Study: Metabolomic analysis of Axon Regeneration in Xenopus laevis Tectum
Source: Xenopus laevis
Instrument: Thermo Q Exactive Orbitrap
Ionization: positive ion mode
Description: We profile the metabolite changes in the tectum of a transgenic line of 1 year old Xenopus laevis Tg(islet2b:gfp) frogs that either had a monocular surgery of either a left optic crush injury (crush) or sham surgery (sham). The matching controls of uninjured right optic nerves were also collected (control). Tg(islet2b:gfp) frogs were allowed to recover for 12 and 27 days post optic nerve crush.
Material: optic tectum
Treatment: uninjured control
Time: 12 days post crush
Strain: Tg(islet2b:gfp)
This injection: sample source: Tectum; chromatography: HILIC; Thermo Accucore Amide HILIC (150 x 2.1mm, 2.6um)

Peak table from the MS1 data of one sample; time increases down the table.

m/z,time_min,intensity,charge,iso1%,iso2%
199.001,5.09,1.6e5,-,-,-
733.554,5.09,1.6e5,-,-,-
181.988,5.09,1.5e5,-,-,-
544.337,5.09,1.5e5,-,-,-
141.102,5.09,1.5e5,-,-,-
361.180,5.09,1.4e5,-,-,-
140.126,5.09,1.4e5,-,-,-
124.922,5.09,1.4e5,-,-,-
203.995,5.09,1.3e5,-,-,-
175.001,5.09,1.2e5,-,-,-
139.086,5.09,1.2e5,-,-,-
192.122,5.09,1.2e5,-,-,-
206.885,5.09,1.1e5,-,-,-
278.066,5.09,1.1e5,-,-,-
324.227,5.09,1.1e5,-,-,-
286.337,5.09,1.0e5,-,-,-
223.014,5.09,1.0e5,-,-,-
205.191,5.09,1.0e5,-,-,-
261.073,5.09,8.7e4,-,-,-
139.119,5.09,8.6e4,-,-,-
266.114,5.09,7.9e4,-,-,-
527.294,5.09,7.2e4,-,-,-
404.383,5.09,7.0e4,-,-,-
569.341,5.09,6.7e4,-,-,-
125.071,5.09,5.9e4,-,-,-
789.369,5.09,5.7e4,-,-,-
110.071,5.09,5.6e4,-,-,-
103.515,5.09,5.1e4,-,-,-
246.206,5.09,4.3e4,-,-,-
172.133,5.09,4.0e4,-,-,-
222.169,5.11,5.0e5,-,-,-
168.123,5.11,2.6e5,-,-,-
227.033,5.11,7.8e4,-,-,-
542.322,5.11,7.3e4,-,-,-
763.934,5.11,7.2e4,-,-,-
234.133,5.11,7.0e4,-,-,-
268.138,5.11,7.0e4,-,-,-
323.230,5.11,6.8e4,-,-,-
150.127,5.11,6.5e4,-,-,-
152.128,5.11,6.2e4,-,-,-
208.154,5.11,6.1e4,-,-,-
174.112,5.11,4.7e4,-,-,-
82.048,5.12,3.1e5,-,-,-
178.145,5.12,7.3e4,-,-,-
87.707,5.12,6.9e4,-,-,-
87.707,5.12,5.7e4,-,-,-
753.469,5.12,5.6e4,2,94,-
851.986,5.12,5.2e4,-,-,-
248.089,5.12,4.9e4,-,-,-
304.299,5.14,3.0e5,-,-,-
277.104,5.14,2.2e5,-,-,-
103.087,5.14,2.0e5,-,-,-
568.338,5.14,1.9e5,-,-,-
137.948,5.14,1.8e5,-,-,-
360.361,5.14,1.5e5,-,-,-
300.325,5.14,1.5e5,-,-,-
204.927,5.14,1.1e5,-,-,-
231.099,5.14,1.1e5,-,-,-
409.182,5.14,1.0e5,-,-,-
365.156,5.14,9.3e4,-,-,-
80.987,5.14,9.2e4,-,-,-
597.338,5.14,9.1e4,-,-,-
107.115,5.14,9.0e4,-,-,-
807.960,5.14,8.0e4,-,-,-
257.302,5.14,6.7e4,-,-,-
87.706,5.14,6.7e4,-,-,-
264.844,5.14,6.4e4,-,-,-
87.709,5.14,6.2e4,-,-,-
192.039,5.14,6.1e4,-,-,-
139.945,5.14,5.7e4,-,-,-
205.143,5.14,5.6e4,-,-,-
153.138,5.14,5.6e4,-,-,-
322.221,5.14,5.4e4,-,-,-
103.059,5.14,5.1e4,-,-,-
205.993,5.14,4.9e4,-,-,-
621.391,5.14,4.0e4,-,-,-
167.117,5.14,3.9e4,-,-,-
126.066,5.16,3.8e4,-,-,-
104.102,5.18,4.4e5,-,-,-
190.911,5.18,3.1e5,-,-,-
104.113,5.18,2.8e5,-,-,-
329.171,5.18,1.6e5,-,-,-
313.197,5.18,1.3e5,-,-,-
120.966,5.18,1.2e5,-,-,-
321.130,5.18,1.1e5,-,-,-
243.099,5.18,1.0e5,-,-,-
248.870,5.18,1.0e5,-,-,-
219.123,5.18,9.7e4,-,-,-
274.872,5.18,9.4e4,-,-,-
278.232,5.18,6.3e4,-,-,-
151.061,5.18,5.9e4,-,-,-
324.150,5.18,5.5e4,-,-,-
79.992,5.18,5.0e4,-,-,-
350.325,5.18,4.3e4,-,-,-
188.164,5.18,4.1e4,-,-,-
143.118,5.18,3.6e4,-,-,-
309.245,5.18,3.5e4,-,-,-
112.051,5.19,4.1e4,-,-,-
83.059,5.23,9.1e4,-,-,-
87.702,5.32,9.2e4,-,-,-
87.700,5.32,4.2e4,-,-,-
87.701,5.32,3.4e4,-,-,-
182.081,5.33,4.9e5,-,-,-
304.299,5.33,4.7e5,1,25,-
313.198,5.33,4.3e5,1,15,-
130.159,5.33,4.1e5,-,-,-
233.078,5.33,4.0e5,-,-,-
135.003,5.33,3.8e5,-,-,-
188.953,5.33,3.7e5,-,-,-
148.133,5.33,3.5e5,-,-,-
96.922,5.33,3.4e5,-,-,-
182.190,5.33,3.1e5,-,-,-
298.310,5.33,3.1e5,-,-,-
114.128,5.33,3.0e5,-,-,-
95.024,5.33,2.8e5,-,-,-
134.117,5.33,2.8e5,-,-,-
133.105,5.33,2.7e5,-,-,-
198.059,5.33,2.5e5,-,-,-
258.899,5.33,2.4e5,-,-,-
196.144,5.33,2.4e5,-,-,-
137.046,5.33,2.4e5,-,-,-
277.104,5.33,2.3e5,-,-,-
289.141,5.33,2.2e5,-,-,-
120.966,5.33,2.2e5,-,-,-
301.284,5.33,2.2e5,-,-,-
134.081,5.33,2.2e5,-,-,-
261.130,5.33,2.2e5,-,-,-
568.338,5.33,2.2e5,-,-,-
232.896,5.33,2.2e5,-,-,-
124.075,5.33,2.1e5,-,-,-
144.102,5.33,2.0e5,-,-,-
271.130,5.33,2.0e5,-,-,-
176.065,5.33,2.0e5,-,-,-
141.102,5.33,1.9e5,-,-,-
82.945,5.33,1.9e5,-,-,-
139.086,5.33,1.8e5,-,-,-
278.066,5.33,1.8e5,2,57,-
199.001,5.33,1.8e5,-,-,-
211.137,5.33,1.7e5,-,-,-
146.117,5.33,1.7e5,-,-,-
123.971,5.33,1.5e5,-,-,-
321.130,5.33,1.4e5,-,-,-
329.172,5.33,1.4e5,-,-,-
169.097,5.33,1.4e5,-,-,-
219.124,5.33,1.3e5,-,-,-
148.097,5.33,1.3e5,-,-,-
192.123,5.33,1.3e5,-,-,-
140.068,5.33,1.2e5,-,-,-
156.042,5.33,1.2e5,-,-,-
145.985,5.33,1.2e5,-,-,-
296.243,5.33,1.2e5,-,-,-
130.097,5.33,1.2e5,-,-,-
523.357,5.33,1.2e5,-,-,-
104.705,5.33,1.2e5,-,-,-
231.099,5.33,1.2e5,-,-,-
103.515,5.33,1.2e5,-,-,-
140.126,5.33,1.1e5,-,-,-
85.076,5.33,1.1e5,-,-,-
157.097,5.33,1.1e5,-,-,-
164.909,5.33,1.1e5,-,-,-
329.315,5.33,1.0e5,-,-,-
144.138,5.33,1.0e5,-,-,-
153.102,5.33,1.0e5,-,-,-
148.935,5.33,1.0e5,-,-,-
495.326,5.33,1.0e5,-,-,-
243.099,5.33,1.0e5,-,-,-
186.995,5.33,9.9e4,-,-,-
108.949,5.33,9.4e4,-,-,-
336.274,5.33,9.3e4,-,-,-
165.013,5.33,9.1e4,-,-,-
205.191,5.33,8.9e4,-,-,-
665.417,5.33,8.5e4,-,-,-
761.586,5.33,8.5e4,-,-,-
331.208,5.33,8.3e4,-,-,-
154.072,5.33,7.0e4,-,-,-
246.912,5.33,7.0e4,-,-,-
125.071,5.33,7.0e4,-,-,-
326.886,5.33,6.9e4,-,-,-
244.923,5.33,6.8e4,-,-,-
127.087,5.33,6.7e4,-,-,-
278.232,5.33,6.6e4,-,-,-
190.143,5.33,6.3e4,-,-,-
222.964,5.33,6.2e4,-,-,-
340.902,5.33,5.2e4,-,-,-
754.534,5.33,4.9e4,-,-,-
207.989,5.33,4.4e4,-,-,-
270.315,5.33,4.4e4,-,-,-
284.909,5.33,4.3e4,-,-,-
115.123,5.35,2.1e5,-,-,-
146.068,5.35,1.5e5,-,-,-
789.324,5.35,5.2e4,-,-,-
789.344,5.37,1.1e5,-,-,-
453.208,5.37,1.0e5,-,-,-
87.705,5.37,8.8e4,-,-,-
87.705,5.37,7.5e4,-,-,-
337.145,5.37,4.6e4,-,-,-
169.133,5.39,6.8e4,-,-,-
320.288,5.39,5.9e4,-,-,-
518.320,5.39,5.3e4,-,-,-
176.164,5.40,5.3e5,-,-,-
256.299,5.40,5.1e5,-,-,-
240.966,5.40,5.0e5,-,-,-
106.951,5.40,4.9e5,-,-,-
332.330,5.40,4.9e5,1,22,-
215.125,5.40,4.9e5,-,-,-
323.224,5.40,4.9e5,-,-,-
217.104,5.40,4.8e5,-,-,-
202.180,5.40,4.6e5,1,9,-
304.299,5.40,4.4e5,-,-,-
137.118,5.40,4.3e5,-,-,-
196.206,5.40,3.9e5,-,-,-
121.974,5.40,3.9e5,-,-,-
126.102,5.40,3.8e5,-,-,-
104.113,5.40,3.7e5,-,-,-
122.081,5.40,3.7e5,-,-,-
125.107,5.40,3.2e5,-,-,-
147.977,5.40,3.2e5,-,-,-
103.131,5.40,3.2e5,-,-,-
130.159,5.40,3.2e5,-,-,-
216.922,5.40,3.1e5,-,-,-
294.938,5.40,3.0e5,-,-,-
106.039,5.40,3.0e5,-,-,-
298.310,5.40,2.9e5,-,-,-
308.954,5.40,2.7e5,-,-,-
207.206,5.40,2.6e5,-,-,-
173.029,5.40,2.6e5,-,-,-
223.112,5.40,2.5e5,-,-,-
182.190,5.40,2.4e5,-,-,-
256.940,5.40,2.4e5,-,-,-
122.924,5.40,2.2e5,-,-,-
190.911,5.40,2.1e5,-,-,-
360.361,5.40,2.1e5,-,-,-
253.211,5.40,2.0e5,-,-,-
173.078,5.40,2.0e5,-,-,-
214.006,5.40,1.9e5,-,-,-
318.291,5.40,1.9e5,-,-,-
310.912,5.40,1.7e5,-,-,-
300.325,5.40,1.6e5,-,-,-
392.915,5.40,1.6e5,-,-,-
324.928,5.40,1.6e5,-,-,-
75.094,5.40,1.6e5,-,-,-
250.073,5.40,1.4e5,-,-,-
376.941,5.40,1.4e5,-,-,-
305.156,5.40,1.4e5,-,-,-
86.097,5.40,1.3e5,-,-,-
176.029,5.40,1.2e5,-,-,-
318.060,5.40,1.2e5,-,-,-
553.312,5.40,1.1e5,-,-,-
245.099,5.40,1.1e5,-,-,-
223.173,5.40,1.1e5,-,-,-
362.925,5.40,1.1e5,-,-,-
460.902,5.40,9.3e4,-,-,-
109.076,5.40,9.1e4,-,-,-
210.050,5.40,8.8e4,-,-,-
378.899,5.40,8.6e4,-,-,-
271.151,5.40,8.1e4,-,-,-
444.928,5.40,7.6e4,-,-,-
322.969,5.40,7.0e4,-,-,-
230.938,5.40,6.7e4,-,-,-
163.000,5.40,6.1e4,-,-,-
124.076,5.40,5.2e4,-,-,-
254.982,5.40,5.1e4,-,-,-
194.117,5.42,7.3e4,-,-,-
188.089,5.42,7.1e4,-,-,-
104.120,5.46,1.4e5,-,-,-
160.034,5.46,6.7e4,-,-,-
458.944,5.46,4.2e4,-,-,-
516.304,5.47,3.4e4,-,-,-
81.045,5.53,4.5e5,-,-,-
116.107,5.53,3.4e5,-,-,-
173.029,5.53,1.2e5,-,-,-
87.092,5.54,2.8e5,-,-,-
121.974,5.54,1.6e5,-,-,-
115.123,5.54,1.4e5,-,-,-
80.993,5.54,1.3e5,-,-,-
146.068,5.54,1.3e5,-,-,-
97.076,5.54,1.1e5,-,-,-
100.087,5.54,6.7e4,-,-,-
322.969,5.54,5.9e4,-,-,-
157.097,5.54,5.6e4,-,-,-
87.704,5.54,5.3e4,-,-,-
430.913,5.54,5.2e4,-,-,-
544.336,5.54,4.6e4,-,-,-
85.076,5.54,4.4e4,-,-,-
760.583,5.54,4.3e4,-,-,-
91.863,5.54,3.7e4,-,-,-
446.886,5.54,3.4e4,-,-,-
242.925,5.58,4.5e5,-,-,-
240.966,5.58,4.2e5,-,-,-
232.115,5.58,4.2e5,-,-,-
273.166,5.58,3.9e5,-,-,-
172.979,5.58,3.7e5,-,-,-
203.223,5.58,3.5e5,-,-,-
118.123,5.58,3.2e5,1,11,-
182.086,5.58,2.7e5,-,-,-
174.938,5.58,2.4e5,-,-,-
215.125,5.58,2.1e5,-,-,-
255.156,5.58,1.9e5,-,-,-
308.954,5.58,1.8e5,-,-,-
304.299,5.58,1.7e5,-,-,-
126.103,5.58,1.6e5,-,-,-
176.164,5.58,1.6e5,-,-,-
310.912,5.58,1.5e5,-,-,-
106.951,5.58,1.4e5,-,-,-
256.940,5.58,1.3e5,-,-,-
135.003,5.58,1.3e5,-,-,-
362.925,5.58,1.2e5,-,-,-
150.058,5.58,1.2e5,-,-,-
323.224,5.58,1.2e5,-,-,-
376.941,5.58,1.0e5,-,-,-
188.953,5.58,1.0e5,-,-,-
261.130,5.58,9.9e4,-,-,-
104.992,5.58,9.4e4,-,-,-
265.111,5.58,8.1e4,-,-,-
258.899,5.58,8.1e4,-,-,-
232.896,5.58,8.0e4,-,-,-
130.159,5.58,8.0e4,-,-,-
318.291,5.58,6.9e4,-,-,-
233.078,5.58,6.8e4,-,-,-
392.915,5.58,6.6e4,-,-,-
182.190,5.58,6.6e4,-,-,-
148.133,5.58,6.1e4,-,-,-
270.977,5.58,5.8e4,-,-,-
360.361,5.58,5.7e4,1,35,-
289.140,5.58,5.6e4,-,-,-
277.104,5.58,5.5e4,-,-,-
139.123,5.58,5.4e4,-,-,-
173.078,5.58,5.1e4,-,-,-
254.982,5.58,4.9e4,-,-,-
80.948,5.58,4.9e4,-,-,-
444.928,5.58,4.8e4,-,-,-
278.066,5.58,4.7e4,2,57,-
196.003,5.58,4.7e4,-,-,-
194.022,5.58,4.6e4,-,-,-
160.034,5.58,4.6e4,-,-,-
409.183,5.58,4.5e4,-,-,-
190.911,5.58,4.4e4,-,-,-
218.919,5.58,4.2e4,-,-,-
326.886,5.58,4.1e4,-,-,-
460.902,5.58,4.1e4,-,-,-
117.110,5.58,4.0e4,-,-,-
597.338,5.58,4.0e4,-,-,-
313.198,5.60,2.9e5,1,18,-
332.330,5.60,2.4e5,1,22,-
217.104,5.60,2.2e5,-,-,-
256.299,5.60,1.8e5,-,-,-
216.922,5.60,1.6e5,-,-,-
298.310,5.60,1.3e5,-,-,-
196.206,5.60,1.2e5,-,-,-
305.156,5.60,9.4e4,-,-,-
329.172,5.60,6.0e4,-,-,-
87.092,5.65,1.0e5,-,-,-
121.016,5.67,2.9e5,-,-,-
81.045,5.67,2.6e5,-,-,-
100.112,5.67,2.1e5,-,-,-
106.111,5.67,2.0e5,-,-,-
111.092,5.67,1.8e5,-,-,-
304.299,5.67,1.7e5,-,-,-
106.086,5.67,1.6e5,-,-,-
106.114,5.67,1.5e5,-,-,-
256.299,5.67,1.4e5,-,-,-
102.092,5.67,1.3e5,-,-,-
106.039,5.67,1.2e5,-,-,-
222.169,5.67,1.2e5,-,-,-
97.076,5.67,1.2e5,-,-,-
202.180,5.67,1.1e5,-,-,-
182.085,5.67,9.6e4,-,-,-
274.170,5.67,7.6e4,-,-,-
250.201,5.67,7.6e4,-,-,-
114.128,5.67,7.5e4,-,-,-
233.078,5.67,6.3e4,-,-,-
90.092,5.67,6.0e4,-,-,-
115.123,5.67,5.5e4,-,-,-
204.123,5.67,5.5e4,-,-,-
86.097,5.67,5.3e4,-,-,-
87.699,5.67,5.2e4,-,-,-
76.076,5.67,4.7e4,-,-,-
88.076,5.67,4.7e4,-,-,-
331.208,5.67,4.3e4,-,-,-
102.055,5.67,4.2e4,-,-,-
194.117,5.67,3.6e4,-,-,-
102.092,5.72,4.6e4,-,-,-
79.990,5.84,4.6e5,-,-,-
285.334,5.84,2.2e5,1,11,-
113.107,5.84,1.8e5,-,-,-
332.330,5.84,9.6e4,-,-,-
256.299,5.84,9.0e4,-,-,-
104.109,5.84,8.9e4,-,-,-
104.071,5.84,8.6e4,-,-,-
298.309,5.84,5.7e4,-,-,-
216.922,5.84,3.6e4,-,-,-
79.990,5.93,4.1e5,-,-,-
83.061,5.93,2.1e5,-,-,-
132.076,5.93,1.8e5,1,4,-
113.107,5.93,1.3e5,-,-,-
154.058,5.93,1.2e5,1,6,-
102.092,5.93,7.0e4,-,-,-
304.299,5.93,6.8e4,1,21,-
86.097,5.93,6.0e4,-,-,-
203.175,5.93,4.9e4,-,-,-
